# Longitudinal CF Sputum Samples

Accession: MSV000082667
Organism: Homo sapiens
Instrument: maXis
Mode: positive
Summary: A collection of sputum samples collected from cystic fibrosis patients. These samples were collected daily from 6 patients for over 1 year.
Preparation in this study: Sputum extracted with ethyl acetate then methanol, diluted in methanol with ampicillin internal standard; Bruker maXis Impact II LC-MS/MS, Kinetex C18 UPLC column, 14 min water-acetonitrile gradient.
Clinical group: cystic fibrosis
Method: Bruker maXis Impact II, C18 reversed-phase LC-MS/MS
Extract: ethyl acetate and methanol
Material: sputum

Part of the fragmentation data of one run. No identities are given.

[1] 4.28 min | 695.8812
#mass/charge Height
129.106 2031
166.086 2830
215.138 1406
240.098 3865
242.195 2220
258.107 7021
265.160 3677
266.158 2031
329.182 2015
357.178 7124
393.246 3865
396.220 1604
428.214 10000
527.280 5264
563.805 2830
564.312 1644
564.831 1415
613.334 2944

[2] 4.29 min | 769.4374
#mass/charge Height
86.103 1069
189.120 790
212.113 784
227.178 698
312.187 723
342.224 797
429.205 704
533.547 710
592.320 741
672.339 846
703.106 859
722.407 822
722.680 865
727.134 815
740.478 723
740.666 964
765.431 766
767.403 10000

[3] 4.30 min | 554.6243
#mass/charge Height
120.083 4106
129.103 1515
165.106 1969
166.105 806
185.054 908
202.084 1311
230.077 3850
242.083 851
248.139 1348
259.107 1160
276.134 10000
277.136 1890
279.172 2386
284.126 822
343.156 1216
389.218 2264
433.216 864
517.305 1470

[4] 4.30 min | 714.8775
#mass/charge Height
132.104 2024
229.152 1841
245.185 2979
427.218 1290
429.267 10000
430.157 2473
430.267 2708
549.775 2106
576.338 3555
583.784 6538
584.279 3472
592.786 2461
626.325 1783
635.329 1423
635.835 1658
640.331 3643
640.830 4238
714.872 5938

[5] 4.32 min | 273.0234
#mass/charge Height
158.015 145
176.060 154
189.068 127
200.061 217
201.069 192
202.079 10000
203.085 7866
203.131 183
204.090 872
214.043 190
230.076 154
237.043 282
238.054 8916
238.113 139
239.058 1472
240.052 1639
241.058 511

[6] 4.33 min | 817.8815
#mass/charge Height
86.099 847
120.082 2190
187.116 898
187.144 3994
215.140 2286
216.147 995
314.189 1381
315.173 1136
748.853 1025
769.149 1173
777.349 1537
777.619 936
781.142 1522
783.365 1106
805.325 928
811.399 1077
813.382 2079
817.888 10000

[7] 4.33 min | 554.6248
#mass/charge Height
120.082 5073
132.107 1779
165.101 1676
173.128 1710
184.072 1779
201.127 2064
202.083 3147
203.101 1962
229.119 1802
230.081 6099
244.099 1791
276.137 10000
343.164 2178
359.706 1768
389.175 1768
389.211 4309
518.309 2451
522.292 2189

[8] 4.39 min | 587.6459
#mass/charge Height
86.101 1937
169.102 1969
186.127 1918
197.092 3862
214.119 3669
229.121 1823
230.076 2781
263.138 2078
329.145 10000
330.150 1688
397.212 5435
398.208 2052
414.225 2827
416.192 1791
517.305 2725
522.301 3594
529.774 1943
587.650 4321

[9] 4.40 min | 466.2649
#mass/charge Height
132.103 3789
159.093 10000
159.114 6333
160.096 3203
187.086 1259
187.111 2749
228.134 1313
269.163 1508
270.145 1071
272.180 4902
287.168 1670
297.153 2402
300.166 1515
312.170 1360
315.163 1428
370.159 1266
373.189 5605
374.188 1245

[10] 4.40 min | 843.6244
#mass/charge Height
136.081 1162
186.086 1254
207.101 1081
308.079 1081
415.184 1162
514.279 1162
530.220 1040
559.347 2243
600.309 1070
723.183 1101
760.432 1428
761.792 1193
797.881 1029
801.111 1183
840.906 1234
841.458 1631
841.925 1060
843.622 10000

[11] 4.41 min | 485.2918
#mass/charge Height
170.064 1265
197.131 1481
319.142 1297
334.144 1691
349.151 4507
349.655 1640
363.149 2811
365.215 1418
372.147 3211
372.661 1704
388.104 1303
405.696 2283
406.193 2245
413.686 2429
419.689 2219
428.696 10000
429.194 6612
430.210 1425

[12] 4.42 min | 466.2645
#mass/charge Height
86.100 2759
132.104 2893
141.103 768
159.093 10000
159.114 4463
160.099 789
187.108 2344
202.082 792
240.138 729
255.152 916
269.158 718
272.177 3608
273.176 932
287.173 974
297.155 1328
300.169 1420
315.166 1542
373.184 3599
